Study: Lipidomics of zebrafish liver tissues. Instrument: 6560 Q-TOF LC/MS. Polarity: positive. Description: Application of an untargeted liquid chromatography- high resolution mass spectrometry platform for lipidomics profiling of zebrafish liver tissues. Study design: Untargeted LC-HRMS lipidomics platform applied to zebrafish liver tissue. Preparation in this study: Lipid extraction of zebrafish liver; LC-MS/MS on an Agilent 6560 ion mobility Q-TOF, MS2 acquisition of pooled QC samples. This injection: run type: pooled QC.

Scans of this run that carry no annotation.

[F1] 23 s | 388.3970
#ProductMz	rel_int
89.0580	569
97.0628	82
100.1103	123
101.0787	54
212.0685	452
241.1207	74
371.2286	151
388.3931	1000

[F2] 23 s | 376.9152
#ProductMz	rel_int
216.9491	178
294.9049	1000
318.9254	229
335.9271	120
376.9135	344

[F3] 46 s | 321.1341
#ProductMz	rel_int
104.9929	118
208.9888	185
321.1319	1000

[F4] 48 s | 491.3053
#ProductMz	rel_int
110.0707	29
133.0835	13
173.0776	24
282.1390	18
291.1458	27
326.9377	32
408.9335	16
408.9616	11
476.1763	18
491.3016	1000

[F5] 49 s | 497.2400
#ProductMz	rel_int
87.0421	47
89.0620	32
140.0629	57
209.1590	38
209.9889	59
210.1460	119
235.8785	22
255.1688	145
257.1406	83
324.2690	54
333.0295	104
378.1407	20
497.2373	1000

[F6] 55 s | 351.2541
#ProductMz	rel_int
100.1113	174
110.0599	50
209.1675	312
210.1493	295
211.1513	176
279.2037	254
287.7174	641
288.2174	195
292.2019	128
342.2433	906
342.7388	269
343.2493	188
348.2593	99
351.2510	1000

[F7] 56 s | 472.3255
#ProductMz	rel_int
133.0844	140
134.0894	221
209.1593	82
256.9662	59
263.1359	24
284.1984	51
299.2341	104
308.9322	235
380.9535	70
417.0070	43
418.3209	113
455.1927	80
472.3204	1000

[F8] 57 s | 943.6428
#ProductMz	rel_int
840.0912	101
934.3860	50
938.9608	383
943.6395	1000

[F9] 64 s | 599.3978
#ProductMz	rel_int
102.0920	53
184.0706	294
298.1989	100
356.2260	127
393.2239	122
417.0609	63
438.8914	152
542.3696	33
599.3900	1000

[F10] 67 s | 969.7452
#ProductMz	rel_int
291.2361	1000
292.2384	111
969.7386	329

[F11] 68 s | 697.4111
#ProductMz	rel_int
103.1309	137
179.0381	108
200.9677	627
251.1245	195
313.2133	96
314.2164	47
407.1761	1000
408.1848	125
431.1889	55
461.0231	79
472.7973	113
493.2589	96
532.9262	88
697.4079	105

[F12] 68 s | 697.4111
#ProductMz	rel_int
301.0207	57
313.2183	20
349.1923	71
406.9732	69
407.1754	1000
408.1817	105
511.2757	150
697.4042	780

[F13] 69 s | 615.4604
#ProductMz	rel_int
86.0959	159
185.0760	32
233.1642	160
291.2360	92
319.2643	29
323.6951	26
324.1935	333
324.6976	51
325.2274	1000
326.2342	75
336.8913	55
423.1787	68
432.7878	28
469.7964	70

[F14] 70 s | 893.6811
#ProductMz	rel_int
251.1238	246
308.2661	88
313.2170	1000
314.2227	80
562.7620	41
603.4465	868
604.4503	45
687.4191	35
893.6744	313

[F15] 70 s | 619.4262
#ProductMz	rel_int
251.1235	379
267.0987	613
268.1006	115
329.1912	1000
330.1966	141
455.3275	259

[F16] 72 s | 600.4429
#ProductMz	rel_int
147.1174	38
165.0907	57
166.0978	92
207.1076	195
238.1544	50
251.1214	23
258.1605	30
279.1613	303
283.0706	38
310.2090	1000
310.7112	327
311.2053	97
455.8259	40
460.9234	22

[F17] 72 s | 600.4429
#ProductMz	rel_int
133.0850	42
279.1637	111
291.2320	31
310.2102	720
310.7099	277
311.2197	22
392.1754	42
454.8172	72
455.3255	1000
455.8245	289
600.4393	70

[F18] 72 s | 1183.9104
#ProductMz	rel_int
251.1272	109
291.2314	60
305.2477	44
306.2569	34
308.2651	99
313.2174	1000
329.1848	88
459.3271	104
602.4265	110
603.4432	363
604.4528	109
893.6775	321
1071.9022	78

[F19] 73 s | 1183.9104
#ProductMz	rel_int
305.2571	193
313.2120	764
603.4415	520
893.6816	1000
894.6680	206
991.1491	62
1114.5430	105
1145.5509	232
1164.4022	158
1183.8937	681

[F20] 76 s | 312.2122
#ProductMz	rel_int
167.1963	42
197.1686	29
198.1490	135
224.0976	134
251.1247	1000
271.9798	49
295.2090	39

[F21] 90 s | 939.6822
#ProductMz	rel_int
195.0424	50
221.1352	139
341.2711	82
415.3054	77
416.3032	381
434.3183	789
434.7970	41
435.7393	38
452.3284	396
452.9651	43
470.3399	1000
471.3445	303
848.1483	60
939.6721	502

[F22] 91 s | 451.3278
#ProductMz	rel_int
136.1183	66
158.0775	78
183.1161	61
209.1307	128
237.1635	59
297.2536	62
312.2779	52
322.2573	69
323.2652	101
340.2776	126
341.2795	368
415.3007	483
416.3089	1000
434.3192	498

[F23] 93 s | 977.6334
#ProductMz	rel_int
508.2943	1000
509.3017	194
742.9479	120
917.9194	72
948.3178	60
958.1806	109

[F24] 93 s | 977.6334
#ProductMz	rel_int
508.2946	1000
509.3120	122
822.1106	30
917.2153	58
977.6212	688

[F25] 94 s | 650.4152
#ProductMz	rel_int
129.1036	304
226.0772	301
271.1615	180
451.9730	50
471.9981	201
526.2601	81
600.5873	31
605.0746	117
633.3665	109
650.4142	1000

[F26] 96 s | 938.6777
#ProductMz	rel_int
165.1542	106
192.1794	69
227.1793	84
340.2653	77
341.2808	34
415.3047	113
416.3097	682
433.3126	68
434.3188	1000
452.3323	325
470.3387	522
739.2079	53
803.1653	37
929.3084	79

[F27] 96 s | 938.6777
#ProductMz	rel_int
322.2587	38
341.2812	120
415.3019	162
416.3083	346
433.3069	73
434.3204	536
452.3288	633
469.3289	80
470.3396	1000
690.3107	53
696.0800	39
869.8378	68
878.5873	72
897.9802	125

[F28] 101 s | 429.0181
#ProductMz	rel_int
139.0385	304
216.9473	141
227.1779	251
233.0419	202
256.9705	46
347.0074	340
389.3236	103
429.0181	1000

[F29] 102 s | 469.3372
#ProductMz	rel_int
85.0672	60
107.0848	65
166.0844	36
216.1817	51
217.1870	78
227.0849	58
319.2097	75
323.2690	73
340.2675	123
341.2758	479
415.3040	348
416.3081	1000
434.3206	491
452.3313	148

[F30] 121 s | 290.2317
#ProductMz	rel_int
67.0535	37
85.0283	1000
88.0736	31
109.1011	29
127.1108	32
137.0576	27
229.1438	136
